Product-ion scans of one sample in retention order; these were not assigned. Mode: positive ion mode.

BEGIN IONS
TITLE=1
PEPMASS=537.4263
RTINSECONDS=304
537.420 100
281.048 76
195.037 64
282.051 57
59.062 43
477.160 29
59.077 10
415.019 7
END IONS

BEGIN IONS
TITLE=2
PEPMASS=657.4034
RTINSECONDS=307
195.035 100
657.398 33
116.970 6
561.345 3
448.984 2
509.177 2
599.457 2
END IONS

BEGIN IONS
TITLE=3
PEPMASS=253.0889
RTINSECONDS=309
195.036 100
116.968 70
59.063 35
253.091 11
134.978 6
88.938 3
114.951 3
152.990 2
END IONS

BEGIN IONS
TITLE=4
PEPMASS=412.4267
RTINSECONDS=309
293.008 100
218.019 84
232.982 83
217.017 66
59.065 51
352.042 46
100.113 41
395.293 30
412.425 22
148.885 21
END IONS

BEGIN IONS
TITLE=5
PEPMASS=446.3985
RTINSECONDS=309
428.384 100
165.090 11
164.107 4
429.380 4
418.373 3
413.367 3
175.115 2
308.294 2
203.132 2
END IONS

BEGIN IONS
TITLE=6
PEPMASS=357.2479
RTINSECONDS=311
357.249 100
162.948 32
348.249 24
340.342 10
340.363 10
236.235 9
222.018 8
118.921 8
86.099 6
236.978 4
END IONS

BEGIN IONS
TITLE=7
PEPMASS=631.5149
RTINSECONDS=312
376.260 100
572.376 47
358.253 42
614.478 32
512.435 17
253.089 14
572.350 13
614.513 11
512.406 8
372.093 7
END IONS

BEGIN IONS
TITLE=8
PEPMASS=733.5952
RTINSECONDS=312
675.543 100
184.073 37
733.591 13
END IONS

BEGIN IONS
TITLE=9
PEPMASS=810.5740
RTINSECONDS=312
752.522 100
810.583 56
184.074 20
616.177 17
750.469 8
774.506 4
749.459 3
792.561 2
END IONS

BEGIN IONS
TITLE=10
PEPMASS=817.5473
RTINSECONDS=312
817.555 100
688.390 52
632.335 23
219.175 15
744.457 15
576.264 13
713.494 11
800.518 9
697.532 8
757.537 7
END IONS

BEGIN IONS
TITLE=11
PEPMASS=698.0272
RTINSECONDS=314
638.452 100
514.458 75
639.453 34
515.462 26
474.467 6
146.982 3
END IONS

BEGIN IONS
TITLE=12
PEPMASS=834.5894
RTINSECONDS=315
816.577 100
834.587 95
492.477 87
510.485 17
236.237 14
474.465 12
264.268 11
774.510 6
654.525 5
462.465 2
END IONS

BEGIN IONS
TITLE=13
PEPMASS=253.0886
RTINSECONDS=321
195.037 100
116.968 71
59.063 41
253.090 9
134.978 5
88.938 3
114.952 3
152.990 3
END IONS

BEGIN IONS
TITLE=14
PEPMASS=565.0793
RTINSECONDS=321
371.054 100
195.036 26
329.007 12
353.043 4
203.144 4
116.968 3
268.948 3
363.273 3
133.064 2
END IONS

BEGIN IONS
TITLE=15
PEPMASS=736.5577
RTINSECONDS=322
678.509 100
184.074 21
540.473 20
736.558 14
664.460 5
664.489 4
500.476 3
END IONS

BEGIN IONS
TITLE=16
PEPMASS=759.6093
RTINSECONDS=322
701.557 100
184.074 34
END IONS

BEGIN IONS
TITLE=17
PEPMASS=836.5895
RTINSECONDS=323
778.532 100
836.587 21
184.073 11
776.493 3
END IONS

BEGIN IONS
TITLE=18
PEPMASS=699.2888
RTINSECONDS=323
640.456 100
638.452 52
195.033 39
516.486 36
184.076 28
601.497 23
505.106 17
639.147 14
640.485 13
146.984 9
END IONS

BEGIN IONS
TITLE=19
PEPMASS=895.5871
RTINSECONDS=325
701.552 100
895.580 18
184.073 18
END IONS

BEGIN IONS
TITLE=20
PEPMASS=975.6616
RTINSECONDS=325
975.670 100
723.540 4
892.460 4
724.527 4
915.514 4
781.517 2
781.557 2
621.328 2
59.063 2
913.431 2
END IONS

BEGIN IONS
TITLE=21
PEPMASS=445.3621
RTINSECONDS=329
445.367 100
428.365 32
427.361 10
307.300 8
289.286 7
165.092 7
417.372 6
203.107 5
139.076 5
193.086 4
END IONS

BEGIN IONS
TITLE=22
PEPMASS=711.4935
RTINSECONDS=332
652.466 100
528.474 67
709.256 3
146.982 2
END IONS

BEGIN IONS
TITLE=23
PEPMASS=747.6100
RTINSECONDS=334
689.553 100
747.600 38
184.073 33
END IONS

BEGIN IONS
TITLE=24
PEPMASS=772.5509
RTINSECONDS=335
772.543 100
712.542 15
184.073 15
653.470 3
578.455 1
714.486 1
529.469 1
578.472 1
588.518 1
528.471 1
END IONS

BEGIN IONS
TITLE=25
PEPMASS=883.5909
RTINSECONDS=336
689.554 100
883.586 29
184.072 20
825.567 3
824.584 3
823.551 2
END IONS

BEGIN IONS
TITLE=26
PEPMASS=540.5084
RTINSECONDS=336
540.509 100
59.064 63
327.206 52
523.428 48
327.222 44
522.431 35
133.083 27
89.066 20
195.035 12
177.115 12
END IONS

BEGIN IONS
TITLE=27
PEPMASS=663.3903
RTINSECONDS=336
217.019 100
663.395 48
469.348 41
522.458 10
469.327 7
607.386 6
551.322 6
607.370 5
495.276 5
184.070 4
END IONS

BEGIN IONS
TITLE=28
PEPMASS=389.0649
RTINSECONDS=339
195.037 100
116.968 29
371.055 20
389.068 6
134.979 5
END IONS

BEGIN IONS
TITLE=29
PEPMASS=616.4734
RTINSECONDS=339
616.467 100
557.387 49
581.360 3
104.107 2
469.360 2
557.141 1
END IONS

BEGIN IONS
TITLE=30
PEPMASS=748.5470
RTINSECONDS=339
748.543 100
184.072 53
690.562 24
690.605 13
185.076 5
466.348 5
730.516 4
690.523 2
607.489 2
124.999 1
END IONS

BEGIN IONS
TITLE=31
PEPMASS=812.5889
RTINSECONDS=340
754.536 100
812.587 25
184.073 14
END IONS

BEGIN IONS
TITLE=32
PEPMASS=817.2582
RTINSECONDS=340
817.259 100
730.527 59
184.076 28
59.063 23
730.558 21
759.576 21
219.174 20
179.107 19
195.032 14
800.468 12
END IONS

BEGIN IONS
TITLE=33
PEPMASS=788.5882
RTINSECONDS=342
730.536 100
788.582 30
184.073 13
594.484 2
END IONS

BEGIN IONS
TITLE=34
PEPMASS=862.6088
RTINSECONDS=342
804.552 100
862.603 17
184.073 10
END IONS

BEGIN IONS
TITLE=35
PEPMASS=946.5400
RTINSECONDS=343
752.519 100
946.529 25
693.435 11
569.447 11
886.482 2
886.521 2
END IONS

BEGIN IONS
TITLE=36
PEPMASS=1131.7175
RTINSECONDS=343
1131.707 100
584.263 51
429.371 41
1013.630 22
583.250 8
1069.674 5
1046.669 4
730.544 4
1046.635 3
299.147 2
END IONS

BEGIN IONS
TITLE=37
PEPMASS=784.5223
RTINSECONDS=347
219.174 100
184.073 51
185.076 9
782.064 8
186.078 7
728.493 6
724.547 5
643.457 5
741.417 4
741.442 3
END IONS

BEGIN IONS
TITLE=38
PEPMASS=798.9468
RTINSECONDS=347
411.043 100
217.019 89
184.073 87
411.057 62
605.073 22
496.370 16
781.569 15
217.035 13
496.337 12
184.096 11
END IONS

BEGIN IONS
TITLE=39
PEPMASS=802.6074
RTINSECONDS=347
219.175 100
220.178 62
785.526 33
729.460 6
203.144 4
619.462 4
743.455 4
799.986 2
END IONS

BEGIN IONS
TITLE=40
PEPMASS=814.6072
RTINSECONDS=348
756.550 100
814.599 18
184.073 15
END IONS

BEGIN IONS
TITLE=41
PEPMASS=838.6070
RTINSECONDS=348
780.551 100
838.595 18
184.073 13
END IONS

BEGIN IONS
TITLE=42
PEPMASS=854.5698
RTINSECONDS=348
854.564 100
577.518 27
184.073 15
837.547 3
794.487 2
671.491 2
795.479 2
573.490 1
735.429 1
600.299 1
END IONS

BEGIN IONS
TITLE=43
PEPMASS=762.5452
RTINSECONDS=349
704.576 100
621.486 43
184.073 31
703.563 5
185.075 4
703.602 3
END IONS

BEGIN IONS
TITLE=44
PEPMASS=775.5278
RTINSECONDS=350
184.073 100
717.579 51
703.560 34
717.611 28
592.504 15
757.530 12
715.498 10
716.467 7
704.586 7
185.073 6
END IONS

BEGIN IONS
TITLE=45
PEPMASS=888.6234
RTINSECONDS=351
830.568 100
888.622 17
184.073 11
END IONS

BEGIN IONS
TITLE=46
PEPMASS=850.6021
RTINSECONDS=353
792.551 100
850.598 29
184.074 15
END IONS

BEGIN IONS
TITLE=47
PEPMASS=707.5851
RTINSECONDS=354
707.584 100
184.073 20
186.078 11
185.076 10
187.080 3
689.575 1
188.083 1
705.323 1
END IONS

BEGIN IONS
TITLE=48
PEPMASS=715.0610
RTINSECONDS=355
703.571 100
704.575 93
184.074 66
666.481 44
667.484 37
542.491 27
715.062 25
543.492 18
574.492 8
573.485 7
END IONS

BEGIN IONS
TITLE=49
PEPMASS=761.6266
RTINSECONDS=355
703.572 100
184.074 30
761.620 12
END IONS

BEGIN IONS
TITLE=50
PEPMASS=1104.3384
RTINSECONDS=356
703.571 100
725.553 98
1104.331 43
802.540 21
184.074 17
666.482 16
780.554 10
726.555 9
704.573 7
542.492 5
END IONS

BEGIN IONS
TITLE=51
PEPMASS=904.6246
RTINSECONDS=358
627.531 100
887.561 15
341.305 6
END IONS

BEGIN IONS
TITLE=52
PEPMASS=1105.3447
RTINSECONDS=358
703.570 100
725.558 91
1105.341 38
627.525 21
726.544 20
666.491 17
184.074 16
704.573 16
804.543 15
782.559 10
END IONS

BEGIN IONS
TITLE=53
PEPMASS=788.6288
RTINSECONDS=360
647.498 100
184.073 72
603.534 39
730.541 35
782.564 22
728.506 10
728.535 9
777.582 6
776.581 6
502.322 5
END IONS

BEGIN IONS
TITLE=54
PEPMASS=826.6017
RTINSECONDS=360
768.554 100
826.598 51
184.074 20
782.581 3
806.567 2
END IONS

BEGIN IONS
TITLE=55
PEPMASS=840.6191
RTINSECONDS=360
782.567 100
840.618 16
184.074 13
END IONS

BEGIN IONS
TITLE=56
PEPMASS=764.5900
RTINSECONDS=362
706.536 100
623.501 25
184.073 22
337.276 2
END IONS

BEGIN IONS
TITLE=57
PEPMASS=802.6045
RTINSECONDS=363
744.552 100
619.467 29
743.456 27
184.074 18
219.175 12
220.179 6
785.537 2
END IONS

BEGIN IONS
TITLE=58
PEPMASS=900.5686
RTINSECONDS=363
706.533 100
900.567 27
184.074 11
END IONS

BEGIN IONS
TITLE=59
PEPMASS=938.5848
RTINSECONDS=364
744.549 100
938.579 43
184.076 11
756.533 5
878.526 4
742.168 3
END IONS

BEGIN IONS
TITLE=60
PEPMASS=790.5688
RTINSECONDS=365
732.551 100
369.351 17
184.073 15
404.387 7
END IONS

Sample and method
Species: Homo sapiens
Clinical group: treatment-resistant depression
Method: QTOF positive mode
Material: blood plasma
Time: baseline before first ECT
Treatment: electroconvulsive therapy
Study: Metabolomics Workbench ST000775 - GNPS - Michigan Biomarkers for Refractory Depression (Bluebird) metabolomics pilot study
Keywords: Metabolomics Workbench, ST000775, MS analysis
Accession: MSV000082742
